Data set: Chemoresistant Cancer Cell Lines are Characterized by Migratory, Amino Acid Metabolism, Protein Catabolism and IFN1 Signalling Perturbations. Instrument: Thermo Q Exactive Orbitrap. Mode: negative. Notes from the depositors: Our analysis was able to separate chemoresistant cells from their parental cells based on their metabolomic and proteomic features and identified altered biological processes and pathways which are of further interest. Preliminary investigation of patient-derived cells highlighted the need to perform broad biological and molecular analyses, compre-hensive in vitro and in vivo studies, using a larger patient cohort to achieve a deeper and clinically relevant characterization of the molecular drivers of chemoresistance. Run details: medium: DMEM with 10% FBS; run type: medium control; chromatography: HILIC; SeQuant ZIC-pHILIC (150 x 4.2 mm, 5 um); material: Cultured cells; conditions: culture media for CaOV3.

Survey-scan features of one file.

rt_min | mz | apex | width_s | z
6.15 | 108.996 | 3.3e5 | 46 | -
6.17 | 312.695 | 6.2e5 | 55 | -
6.17 | 414.970 | 3.3e5 | 51 | -
6.19 | 201.882 | 2.3e6 | 82 | -
6.19 | 171.871 | 1.3e6 | 95 | -
6.19 | 224.879 | 3.6e5 | 31 | -
6.22 | 183.889 | 1.1e6 | 61 | -
6.22 | 314.693 | 6.3e5 | 45 | -
6.22 | 155.876 | 5.2e5 | 55 | -
6.22 | 492.636 | 3.8e5 | 22 | -
6.23 | 169.873 | 1.5e6 | 85 | -
6.23 | 302.831 | 9.8e5 | 40 | -
6.23 | 153.878 | 6.1e5 | 45 | -
6.25 | 304.830 | 1.1e6 | 63 | -
6.25 | 178.866 | 7.2e5 | 81 | -
6.26 | 213.899 | 2.6e6 | 63 | -
6.26 | 217.895 | 5.7e5 | 55 | -
6.28 | 96.969 | 1.2e6 | 243 | -
6.28 | 185.887 | 9.4e5 | 63 | -
6.29 | 176.020 | 2.7e5 | 24 | -
6.34 | 203.880 | 5.7e5 | 69 | -
6.34 | 454.664 | 2.7e5 | 54 | -
6.35 | 178.873 | 5.7e5 | 83 | -
6.37 | 191.835 | 1.4e6 | 75 | -
6.37 | 377.748 | 4.2e5 | 37 | -
6.37 | 393.762 | 3.4e5 | 55 | -
6.38 | 336.654 | 7.6e5 | 56 | -
6.38 | 223.843 | 7.1e5 | 74 | -
6.38 | 257.785 | 5.0e5 | 37 | -
6.40 | 526.458 | 7.5e5 | 29 | -
6.40 | 573.580 | 3.1e5 | 44 | -
6.41 | 478.623 | 1.2e6 | 113 | -
6.41 | 559.564 | 7.7e5 | 53 | -
6.41 | 473.631 | 4.0e5 | 44 | -
6.41 | 848.599 | 2.7e5 | 51 | -
6.43 | 565.558 | 1.7e6 | 72 | -
6.43 | 528.456 | 1.2e6 | 53 | -
6.43 | 328.664 | 1.1e6 | 55 | -
6.43 | 536.447 | 3.0e5 | 28 | -
6.43 | 434.553 | 3.0e5 | 47 | -
6.44 | 530.453 | 1.5e6 | 38 | -
6.44 | 534.449 | 5.5e5 | 49 | -
6.44 | 432.555 | 5.0e5 | 50 | -
6.44 | 428.560 | 3.6e5 | 56 | -
6.46 | 532.451 | 8.5e5 | 58 | -
6.46 | 130.915 | 4.1e5 | 65 | -
6.47 | 119.951 | 1.4e6 | 79 | -
6.47 | 128.917 | 5.5e5 | 64 | -
6.47 | 256.800 | 2.8e5 | 15 | -
6.49 | 309.783 | 3.8e5 | 55 | -
6.50 | 278.769 | 5.8e5 | 68 | -
6.50 | 280.767 | 4.5e5 | 65 | -
6.50 | 296.797 | 3.6e5 | 55 | -
6.50 | 98.907 | 2.8e5 | 50 | -
6.52 | 208.884 | 1.5e6 | 87 | -
6.52 | 569.554 | 2.7e5 | 42 | -
6.56 | 430.558 | 6.4e5 | 29 | -
6.59 | 180.871 | 5.3e5 | 79 | -
6.59 | 220.851 | 3.0e5 | 70 | -
6.61 | 276.772 | 4.2e5 | 53 | -
6.62 | 334.657 | 1.9e6 | 60 | -
6.64 | 563.560 | 2.5e6 | 70 | 1
6.66 | 470.631 | 2.3e6 | 107 | -
6.66 | 293.175 | 1.2e6 | 71 | 1
6.66 | 567.556 | 7.7e5 | 63 | -
6.66 | 198.864 | 7.3e5 | 225 | -
6.66 | 121.949 | 6.6e5 | 75 | -
6.66 | 292.799 | 3.6e5 | 28 | -
6.67 | 210.882 | 1.3e6 | 95 | -
6.67 | 89.941 | 6.4e5 | 18 | -
6.67 | 91.939 | 3.5e5 | 18 | -
6.69 | 584.355 | 3.4e5 | 40 | -
6.70 | 396.693 | 4.1e5 | 48 | -
6.70 | 242.175 | 3.7e5 | 21 | -
6.70 | 745.420 | 3.4e5 | 51 | -
6.73 | 205.866 | 9.2e5 | 55 | -
6.75 | 299.815 | 9.8e5 | 114 | -
6.76 | 577.575 | 8.6e5 | 46 | -
6.76 | 398.715 | 2.5e5 | 23 | -
6.81 | 483.627 | 4.9e5 | 52 | -
6.81 | 588.203 | 3.8e5 | 32 | -
6.81 | 717.483 | 2.6e5 | 34 | -
6.82 | 650.494 | 6.7e5 | 49 | -
6.84 | 485.625 | 3.1e5 | 26 | -
6.84 | 664.509 | 2.8e5 | 30 | -
6.85 | 330.662 | 2.7e6 | 65 | -
6.85 | 492.637 | 3.8e5 | 34 | -
6.85 | 463.663 | 3.5e5 | 40 | -
6.87 | 403.705 | 4.1e5 | 55 | -
6.87 | 338.652 | 2.6e5 | 11 | -
6.88 | 394.695 | 9.5e5 | 47 | -
6.88 | 116.934 | 8.7e5 | 298 | -
6.88 | 313.811 | 4.8e5 | 51 | -
6.88 | 212.880 | 3.9e5 | 69 | -
6.88 | 668.508 | 3.3e5 | 32 | -
6.88 | 564.562 | 2.9e5 | 15 | -
6.90 | 401.705 | 1.6e6 | 60 | -
6.90 | 402.744 | 2.8e5 | 13 | -
6.90 | 668.458 | 2.7e5 | 41 | -
6.91 | 305.762 | 1.8e6 | 65 | -
